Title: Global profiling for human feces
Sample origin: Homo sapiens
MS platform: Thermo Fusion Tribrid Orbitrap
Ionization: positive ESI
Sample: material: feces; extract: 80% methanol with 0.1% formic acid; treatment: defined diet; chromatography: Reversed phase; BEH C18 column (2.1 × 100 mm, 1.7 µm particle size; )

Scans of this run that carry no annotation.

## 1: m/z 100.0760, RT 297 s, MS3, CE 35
peak_mz;height %
55.055;11
56.050;51
61.368;5
78.700;6
82.065;9
100.076;100

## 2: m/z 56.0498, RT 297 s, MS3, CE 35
peak_mz;height %
50.500;17
56.050;100

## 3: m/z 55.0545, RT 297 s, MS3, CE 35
peak_mz;height %
51.945;100
52.330;89

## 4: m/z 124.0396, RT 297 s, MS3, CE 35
peak_mz;height %
67.168;4
67.680;4
78.034;21
80.050;44
86.076;5
96.044;11
124.040;100

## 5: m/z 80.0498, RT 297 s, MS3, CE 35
peak_mz;height %
53.039;16
77.454;2
80.050;100

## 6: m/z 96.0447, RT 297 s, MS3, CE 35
peak_mz;height %
68.050;11
69.931;3
78.034;16
83.126;4
96.045;100

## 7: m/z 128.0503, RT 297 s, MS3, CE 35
peak_mz;height %
77.039;100
113.894;93

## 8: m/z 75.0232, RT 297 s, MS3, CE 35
peak_mz;height %
61.189;17
75.023;100

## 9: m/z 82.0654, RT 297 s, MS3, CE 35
peak_mz;height %
53.039;53
53.402;38
55.055;100
67.517;39
82.065;76

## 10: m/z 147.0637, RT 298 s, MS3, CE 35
peak_mz;height %
61.226;9
71.596;8
122.808;9
129.053;65
147.063;100

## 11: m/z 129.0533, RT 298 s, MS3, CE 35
peak_mz;height %
77.039;22
78.042;24
92.058;21
102.043;24
115.534;13
120.053;31
129.053;100

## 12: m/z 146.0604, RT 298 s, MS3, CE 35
peak_mz;height %
57.183;40
68.383;40
68.726;41
83.004;44
98.373;45
128.849;47
129.053;100

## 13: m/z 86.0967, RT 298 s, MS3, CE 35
peak_mz;height %
50.689;96
67.811;100

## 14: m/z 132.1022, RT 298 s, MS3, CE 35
peak_mz;height %
66.087;97
70.503;89
78.785;95
91.872;100
103.504;91
118.994;98

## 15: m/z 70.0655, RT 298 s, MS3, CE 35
peak_mz;height %
52.895;62
54.094;81
55.264;65
56.287;75
57.966;66
59.700;100
59.925;70
63.279;67
66.395;66
67.451;82
68.229;70
70.065;73

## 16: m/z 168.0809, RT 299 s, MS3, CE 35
peak_mz;height %
71.025;35
73.814;33
102.682;35
148.173;66
168.081;100

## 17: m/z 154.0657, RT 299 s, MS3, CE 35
peak_mz;height %
53.311;61
55.428;62
123.255;65
148.182;100

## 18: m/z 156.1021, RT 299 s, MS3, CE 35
peak_mz;height %
58.083;55
59.089;51
64.435;59
64.764;49
68.893;45
68.903;49
70.967;45
76.537;53
76.549;54
77.820;52
88.771;52
93.485;54
103.532;61
106.832;55
107.276;60
107.873;46
115.153;62
115.555;54
116.535;49
119.771;67
130.736;57
132.229;58
134.058;53
148.167;100
152.786;52

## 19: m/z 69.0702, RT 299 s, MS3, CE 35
peak_mz;height %
50.511;97
52.014;86
53.283;79
53.294;87
53.648;92
54.676;100
56.238;84
58.021;78
59.979;86
60.151;90
63.372;96
66.546;95

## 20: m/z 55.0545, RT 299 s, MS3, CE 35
peak_mz;height %
51.809;100
51.889;95
53.065;83

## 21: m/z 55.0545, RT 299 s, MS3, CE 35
peak_mz;height %
50.146;100
52.348;89

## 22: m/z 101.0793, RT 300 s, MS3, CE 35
peak_mz;height %
52.483;83
53.145;95
56.479;86
58.390;82
60.900;87
61.830;85
62.910;77
69.610;97
69.630;100
69.730;91
74.031;79
74.588;83
75.471;86
83.875;70
87.701;85
87.848;95
88.283;88
91.008;84
92.246;95
95.250;87
95.610;90

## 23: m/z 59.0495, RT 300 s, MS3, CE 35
peak_mz;height %
50.589;93
50.594;75
51.557;100
52.016;67
53.118;76
56.018;83
56.597;66
57.223;81

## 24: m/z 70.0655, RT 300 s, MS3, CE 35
peak_mz;height %
50.534;4
50.979;4
52.095;5
53.401;4
54.029;5
56.556;5
59.841;4
61.812;4
68.494;5
70.065;100

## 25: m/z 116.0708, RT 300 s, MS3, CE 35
peak_mz;height %
52.289;91
71.717;93
76.737;100
104.940;92

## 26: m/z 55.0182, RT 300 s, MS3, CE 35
peak_mz;height %
51.800;89
52.493;89
52.919;86
53.256;100

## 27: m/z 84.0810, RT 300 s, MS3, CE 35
peak_mz;height %
55.055;7
56.050;38
67.054;3
69.058;2
82.066;8
84.081;100

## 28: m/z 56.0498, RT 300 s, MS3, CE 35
peak_mz;height %
50.006;81
50.561;79
50.647;80
51.222;70
53.483;69
53.645;68
53.747;77
56.049;100

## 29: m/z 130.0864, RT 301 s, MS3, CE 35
peak_mz;height %
90.448;100

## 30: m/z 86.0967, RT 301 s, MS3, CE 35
peak_mz;height %
50.095;34
58.043;35
86.097;100

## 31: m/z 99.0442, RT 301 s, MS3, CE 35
peak_mz;height %
50.345;92
59.160;76
65.868;72
91.755;100

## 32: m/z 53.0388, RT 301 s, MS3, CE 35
peak_mz;height %
50.074;90
50.079;100
51.292;91

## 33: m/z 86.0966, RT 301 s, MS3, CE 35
peak_mz;height %
54.792;100
83.785;91

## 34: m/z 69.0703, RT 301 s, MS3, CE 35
peak_mz;height %
51.645;58
51.931;68
52.637;79
54.538;58
54.905;71
55.623;59
56.566;66
63.276;100
67.073;61

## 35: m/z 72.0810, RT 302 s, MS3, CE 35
peak_mz;height %
55.055;12
56.050;13
57.058;26
70.065;23
72.081;100

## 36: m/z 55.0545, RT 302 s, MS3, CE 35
peak_mz;height %
51.383;100

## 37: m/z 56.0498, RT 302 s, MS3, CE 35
peak_mz;height %
54.464;29
56.050;100

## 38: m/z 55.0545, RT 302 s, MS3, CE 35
peak_mz;height %
50.648;53
50.825;67
51.023;100
51.410;59
51.807;54
53.090;53

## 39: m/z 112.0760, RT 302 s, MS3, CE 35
peak_mz;height %
55.055;21
55.276;5
56.050;65
67.054;6
84.081;100
110.143;6

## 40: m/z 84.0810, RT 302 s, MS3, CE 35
peak_mz;height %
55.055;21
56.050;75
84.081;100

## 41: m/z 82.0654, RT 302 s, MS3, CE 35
peak_mz;height %
55.055;100
82.065;60

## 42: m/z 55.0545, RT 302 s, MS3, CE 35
peak_mz;height %
50.314;90
51.354;91
51.463;100
51.664;88
52.282;79

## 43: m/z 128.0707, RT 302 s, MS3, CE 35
peak_mz;height %
64.335;87
100.641;100

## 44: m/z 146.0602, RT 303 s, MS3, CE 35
peak_mz;height %
128.050;54
128.071;2
146.060;100

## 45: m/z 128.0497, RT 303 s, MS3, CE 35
peak_mz;height %
51.023;5
75.023;16
77.039;68
91.054;26
95.049;21
101.039;42
102.034;3
105.045;3
119.049;27
120.045;5
128.050;100

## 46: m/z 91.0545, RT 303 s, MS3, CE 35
peak_mz;height %
51.023;6
57.997;3
62.796;3
63.611;4
65.039;50
67.421;3
75.023;17
91.054;100

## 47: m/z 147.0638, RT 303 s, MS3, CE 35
peak_mz;height %
55.708;8
129.052;51
147.063;100

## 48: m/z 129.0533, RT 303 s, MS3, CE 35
peak_mz;height %
59.959;7
75.023;8
76.026;7
77.039;24
78.042;40
85.866;6
91.055;9
92.058;15
95.050;11
96.053;15
102.043;36
119.049;7
120.053;29
129.053;100

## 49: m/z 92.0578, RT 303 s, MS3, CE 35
peak_mz;height %
58.952;30
65.039;35
66.043;45
69.251;29
92.058;100

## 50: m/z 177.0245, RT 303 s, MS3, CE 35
peak_mz;height %
114.084;88
177.026;100

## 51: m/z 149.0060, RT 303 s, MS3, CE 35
peak_mz;height %
121.011;100
